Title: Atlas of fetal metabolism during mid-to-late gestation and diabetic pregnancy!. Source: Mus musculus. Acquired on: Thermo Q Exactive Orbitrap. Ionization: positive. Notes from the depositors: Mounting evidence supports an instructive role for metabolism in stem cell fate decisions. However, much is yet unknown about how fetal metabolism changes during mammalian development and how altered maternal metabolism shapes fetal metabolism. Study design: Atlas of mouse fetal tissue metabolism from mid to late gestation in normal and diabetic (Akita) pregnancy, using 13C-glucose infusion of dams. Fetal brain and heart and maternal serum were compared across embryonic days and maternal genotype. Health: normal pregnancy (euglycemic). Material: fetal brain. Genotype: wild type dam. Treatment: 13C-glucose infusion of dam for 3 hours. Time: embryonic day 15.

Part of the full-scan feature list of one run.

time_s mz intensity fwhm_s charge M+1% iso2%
11 167.154 2.2e4 34 - - -
17 100.040 4.4e3 27 - - -
21 212.063 5.7e4 31 - - -
21 228.006 5.2e3 20 - - -
21 300.194 3.9e3 58 - - -
24 212.058 5.5e4 30 - - -
24 141.066 4.4e3 41 - - -
28 212.122 7.2e3 24 - - -
28 140.070 3.9e3 27 - - -
31 410.182 4.9e3 55 - - -
31 205.118 3.9e3 27 - - -
35 147.080 4.6e3 65 - - -
38 212.174 5.6e4 14 - - -
38 212.069 8.7e3 61 - - -
38 478.027 4.1e3 27 - - -
41 157.170 5.0e4 58 1 11 -
41 212.137 1.9e4 68 - - -
41 212.050 1.4e4 58 - - -
41 212.117 1.1e4 20 - - -
41 203.955 5.1e3 44 - - -
41 181.122 4.6e3 38 - - -
41 122.006 4.5e3 34 - - -
41 382.040 4.3e3 44 - - -
45 212.177 7.5e4 61 - - -
45 212.075 1.3e4 75 - - -
45 163.075 4.8e3 51 - - -
45 251.127 4.2e3 41 - - -
48 218.102 5.3e3 48 - - -
48 228.006 4.9e3 14 - - -
48 227.163 4.6e3 37 - - -
48 240.135 4.2e3 48 - - -
48 226.097 3.8e3 27 - - -
52 220.177 5.3e3 51 - - -
52 433.041 5.1e3 55 - - -
52 194.997 4.9e3 58 - - -
52 452.393 4.4e3 27 - - -
52 309.180 3.8e3 24 - - -
55 278.083 4.9e3 55 - - -
58 299.160 5.3e3 34 - - -
58 236.081 4.7e3 51 - - -
58 199.096 4.2e3 41 - - -
62 335.157 5.9e3 61 - - -
62 399.211 5.0e3 55 - - -
62 183.138 4.7e3 51 - - -
62 134.081 4.5e3 24 - - -
62 174.149 3.8e3 44 - - -
65 213.185 6.1e3 21 - - -
65 104.074 4.5e3 38 - - -
65 161.117 4.2e3 51 - - -
65 210.072 4.1e3 48 - - -
69 166.050 4.7e3 41 - - -
69 279.093 4.5e3 38 - - -
69 167.147 3.9e3 21 - - -
72 212.062 6.1e4 27 - - -
72 104.059 7.0e3 38 - - -
72 171.120 6.5e3 27 - - -
72 118.073 5.2e3 24 - - -
72 229.199 4.4e3 51 - - -
76 315.157 1.2e5 64 - - -
76 212.174 6.5e4 20 - - -
76 118.052 5.7e3 41 - - -
76 213.016 4.6e3 24 - - -
82 509.279 2.4e5 29 - - -
85 762.503 2.0e5 18 - - -
88 785.504 2.7e5 18 2 119 -
88 774.543 2.7e5 12 - - -
88 793.592 2.4e5 15 - - -
88 700.487 1.9e5 18 - - -
88 609.400 1.8e5 18 - - -
88 89.729 1.8e5 12 - - -
88 87.175 1.7e5 12 - - -
88 794.565 1.6e5 18 - - -
88 536.165 1.5e5 15 - - -
91 344.261 2.8e5 20 - - -
91 391.283 2.7e5 29 - - -
91 256.850 2.7e5 17 - - -
91 370.277 2.7e5 21 - - -
91 87.399 2.4e5 21 - - -
91 490.329 2.4e5 14 - - -
91 733.485 2.3e5 17 - - -
91 364.341 2.3e5 23 - - -
91 726.504 2.1e5 20 - - -
91 90.066 2.1e5 18 - - -
91 744.553 2.1e5 35 - - -
91 732.769 2.0e5 14 - - -
91 451.164 2.0e5 15 - - -
91 86.727 2.0e5 18 - - -
91 772.583 1.9e5 23 - - -
91 424.362 1.8e5 23 - - -
91 526.430 1.7e5 29 - - -
91 78.391 1.3e5 17 - - -
91 78.615 1.3e5 17 - - -
91 84.732 1.2e5 17 - - -
93 293.190 2.8e5 20 - - -
93 689.452 2.8e5 21 - - -
93 450.378 2.8e5 26 - - -
93 295.274 2.6e5 26 - - -
93 485.289 2.4e5 21 - - -
93 341.315 2.4e5 26 - - -
93 786.519 2.1e5 15 - - -
93 441.787 2.1e5 23 - - -
93 432.237 2.0e5 26 - - -
93 226.216 1.9e5 32 - - -
93 856.581 1.9e5 18 - - -
93 807.516 1.9e5 20 - - -
93 254.248 1.9e5 35 - - -
93 210.185 1.8e5 29 - - -
93 149.023 1.8e5 38 - - -
93 496.420 1.8e5 20 - - -
93 70.820 1.6e5 32 - - -
97 443.272 2.9e5 21 - - -
97 452.394 2.4e5 14 - - -
97 296.295 2.2e5 15 - - -
97 716.434 2.1e5 21 - - -
97 212.200 2.0e5 29 - - -
97 256.219 1.9e5 32 - - -
97 380.336 1.8e5 23 - - -
97 153.091 1.6e5 38 - - -
97 271.226 1.6e5 18 - - -
97 196.169 1.5e5 32 - - -
97 71.085 1.3e5 12 - - -
99 507.488 2.7e5 15 - - -
99 703.574 2.7e5 38 - - -
99 563.735 2.4e5 23 - - -
99 483.634 2.3e5 20 - - -
99 199.169 2.0e5 29 - - -
99 512.986 1.9e5 20 - - -
99 70.065 1.9e5 23 - - -
99 280.327 1.9e5 32 - - -
99 336.310 1.9e5 23 - - -
99 304.248 1.7e5 29 - - -
99 454.388 1.7e5 23 - - -
99 280.202 1.5e5 23 - - -
102 502.293 2.8e5 18 - - -
102 300.289 2.7e5 23 - - -
102 736.431 2.7e5 20 - - -
102 421.259 2.6e5 23 - - -
102 283.117 2.5e5 20 - - -
102 331.204 2.4e5 12 - - -
102 326.232 2.4e5 17 - - -
102 474.290 2.3e5 20 - - -
102 302.245 2.3e5 44 - - -
102 589.565 2.2e5 26 - - -
102 496.304 2.2e5 23 - - -
102 608.385 2.1e5 20 - - -
102 403.174 2.1e5 15 - - -
105 436.196 2.9e5 18 - - -
105 454.292 2.8e5 15 - - -
105 520.333 2.8e5 15 - - -
105 518.317 2.7e5 23 - - -
105 347.290 2.6e5 29 - - -
105 483.488 2.2e5 23 - - -
105 401.159 1.7e5 12 - - -
105 291.242 1.5e5 17 - - -
105 81.069 1.3e5 12 - - -
108 564.359 2.9e5 17 - - -
108 309.226 2.5e5 26 - - -
108 480.308 2.1e5 17 - - -
108 396.310 1.9e5 23 - - -
108 109.101 1.8e5 29 - - -
108 272.258 1.7e5 15 - - -
108 200.164 1.6e5 23 - - -
111 344.279 2.7e5 12 - - -
111 468.308 2.5e5 14 - - -
111 155.106 2.4e5 20 - - -
111 243.206 2.2e5 18 - - -
111 544.339 2.1e5 20 - - -
111 414.320 2.1e5 12 - - -
111 428.248 2.1e5 12 - - -
111 210.149 2.0e5 17 - - -
111 442.352 1.8e5 20 - - -
111 207.138 1.8e5 12 - - -
111 216.195 1.2e5 20 - - -
114 182.138 2.7e5 9 - - -
114 221.164 2.6e5 12 - - -
114 416.336 2.2e5 17 - - -
114 292.211 1.8e5 15 - - -
114 244.227 1.6e5 18 - - -
117 182.154 2.5e5 32 - - -
117 221.170 2.2e5 12 - - -
117 230.140 1.7e5 162 - - -
117 158.117 1.7e5 24 - - -
117 230.175 1.6e5 12 - - -
117 198.149 1.4e5 23 - - -
117 228.159 1.2e5 20 - - -
117 299.361 1.0e5 15 - - -
120 200.145 2.6e5 18 - - -
120 192.193 2.5e5 18 - - -
120 288.216 2.5e5 9 - - -
120 121.101 1.8e5 12 - - -
120 246.217 1.8e5 9 - - -
120 186.112 1.4e5 21 - - -
120 218.138 9.2e4 28 - - -
123 194.117 1.4e5 97 - - -
123 194.081 1.1e5 22 - - -
123 128.107 7.8e4 22 - - -
126 172.116 1.7e5 75 - - -
126 162.058 1.7e5 37 - - -
126 381.297 1.6e5 28 - - -
126 383.326 1.5e5 30 - - -
